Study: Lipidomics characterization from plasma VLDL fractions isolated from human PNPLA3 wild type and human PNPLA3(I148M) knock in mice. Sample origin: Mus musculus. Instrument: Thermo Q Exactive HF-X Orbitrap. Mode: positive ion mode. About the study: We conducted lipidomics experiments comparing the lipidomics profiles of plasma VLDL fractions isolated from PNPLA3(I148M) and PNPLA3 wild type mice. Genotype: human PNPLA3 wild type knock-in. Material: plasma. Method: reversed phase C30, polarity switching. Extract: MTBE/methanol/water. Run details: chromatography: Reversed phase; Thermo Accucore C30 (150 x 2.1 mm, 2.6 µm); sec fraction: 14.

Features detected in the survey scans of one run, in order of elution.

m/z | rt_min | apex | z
457.4172 | 2.11 | 1.2e5 | -
273.1847 | 2.12 | 1.3e5 | -
488.3583 | 2.14 | 2.1e5 | 1
388.3978 | 2.15 | 2.3e5 | -
444.3318 | 2.15 | 2.1e5 | 1
400.3056 | 2.17 | 1.5e5 | -
308.2793 | 2.17 | 1.2e5 | -
577.3848 | 2.17 | 9.3e4 | -
501.4626 | 2.21 | 3.9e5 | 1
258.2790 | 2.21 | 1.6e5 | -
302.2476 | 2.23 | 1.3e5 | -
343.3681 | 2.24 | 1.6e5 | -
483.4328 | 2.26 | 1.0e5 | -
332.3309 | 2.27 | 2.8e5 | 1
247.2266 | 2.28 | 1.2e5 | -
269.2086 | 2.30 | 2.2e5 | -
403.2326 | 2.31 | 3.5e5 | 1
425.2143 | 2.31 | 3.5e5 | 1
369.3838 | 2.42 | 1.5e5 | -
544.3399 | 2.42 | 1.0e5 | -
329.2105 | 2.46 | 2.1e5 | 1
445.4363 | 2.52 | 3.7e5 | 1
520.3396 | 2.52 | 2.1e5 | 1
429.4051 | 2.52 | 1.8e5 | -
306.2635 | 2.57 | 2.5e5 | -
311.2188 | 2.57 | 2.2e5 | -
289.2372 | 2.57 | 2.1e5 | -
482.3243 | 2.57 | 1.4e5 | -
369.2611 | 2.67 | 9.8e4 | -
310.2738 | 2.69 | 1.3e5 | -
315.2293 | 2.70 | 3.6e5 | -
316.2634 | 2.72 | 1.3e5 | -
275.2369 | 2.73 | 2.4e5 | 1
266.2841 | 2.73 | 2.0e5 | -
338.3052 | 2.73 | 1.1e5 | -
455.4205 | 2.75 | 9.7e4 | -
228.2322 | 2.78 | 3.4e5 | 1
284.3310 | 2.85 | 2.8e5 | 1
503.4783 | 2.93 | 3.4e5 | 1
286.3102 | 2.97 | 3.6e5 | 1
480.1574 | 2.97 | 9.8e4 | -
619.4444 | 3.02 | 2.3e5 | 1
306.3000 | 3.09 | 9.8e4 | -
242.2841 | 3.14 | 2.2e5 | -
312.3258 | 3.18 | 2.7e5 | 1
311.2554 | 3.18 | 1.7e5 | -
485.4679 | 3.20 | 1.5e5 | -
720.5264 | 3.33 | 1.6e5 | 1
371.3994 | 3.34 | 1.2e5 | -
522.3555 | 3.34 | 1.0e5 | -
652.4182 | 3.36 | 2.5e5 | 1
676.4999 | 3.37 | 3.2e5 | 1
242.2477 | 3.37 | 1.2e5 | -
292.2843 | 3.46 | 1.1e5 | -
297.2399 | 3.48 | 2.2e5 | -
486.3461 | 3.51 | 1.0e5 | -
425.2872 | 3.55 | 3.7e5 | 1
420.3321 | 3.57 | 3.1e5 | 1
483.3679 | 3.58 | 9.8e4 | -
684.4451 | 3.60 | 4.3e5 | 1
461.3238 | 3.63 | 1.8e5 | -
505.3503 | 3.63 | 1.0e5 | -
439.3415 | 3.64 | 3.3e5 | 1
383.2790 | 3.64 | 9.5e4 | -
352.2845 | 3.66 | 1.4e5 | -
637.3055 | 3.67 | 3.9e5 | 1
697.3634 | 3.67 | 1.4e5 | -
395.3155 | 3.67 | 1.4e5 | -
417.2974 | 3.69 | 4.2e5 | 1
440.3723 | 3.69 | 1.2e5 | -
339.2524 | 3.70 | 1.1e5 | -
354.4094 | 3.76 | 9.4e4 | -
285.2980 | 4.22 | 2.9e5 | -
407.2555 | 4.22 | 1.5e5 | -
447.2481 | 4.24 | 1.4e5 | -
299.2580 | 4.24 | 1.3e5 | -
425.2669 | 4.24 | 1.2e5 | -
554.1762 | 4.34 | 2.8e5 | 1
371.1011 | 4.35 | 1.9e5 | 1
368.4250 | 4.44 | 1.9e5 | -
314.3415 | 4.46 | 3.1e5 | 1
374.3628 | 4.59 | 1.3e5 | -
487.4834 | 4.67 | 1.0e5 | -
650.4392 | 4.71 | 2.1e5 | 1
270.3154 | 4.76 | 1.9e5 | -
325.2711 | 5.02 | 2.7e5 | -
227.1868 | 5.04 | 9.5e4 | -
431.3843 | 5.63 | 2.4e5 | 1
228.0075 | 5.73 | 2.6e5 | -
256.0867 | 5.73 | 1.6e5 | -
201.0084 | 5.73 | 1.5e5 | -
564.4475 | 5.96 | 1.3e5 | -
520.4210 | 6.03 | 1.5e5 | -
628.1952 | 6.09 | 3.8e5 | 1
339.2870 | 6.12 | 3.5e5 | 1
476.3950 | 6.14 | 1.1e5 | -
220.9346 | 6.22 | 9.9e4 | -
203.1504 | 6.24 | 1.0e5 | -
279.1063 | 6.51 | 1.1e5 | -
430.3641 | 6.54 | 2.2e5 | -
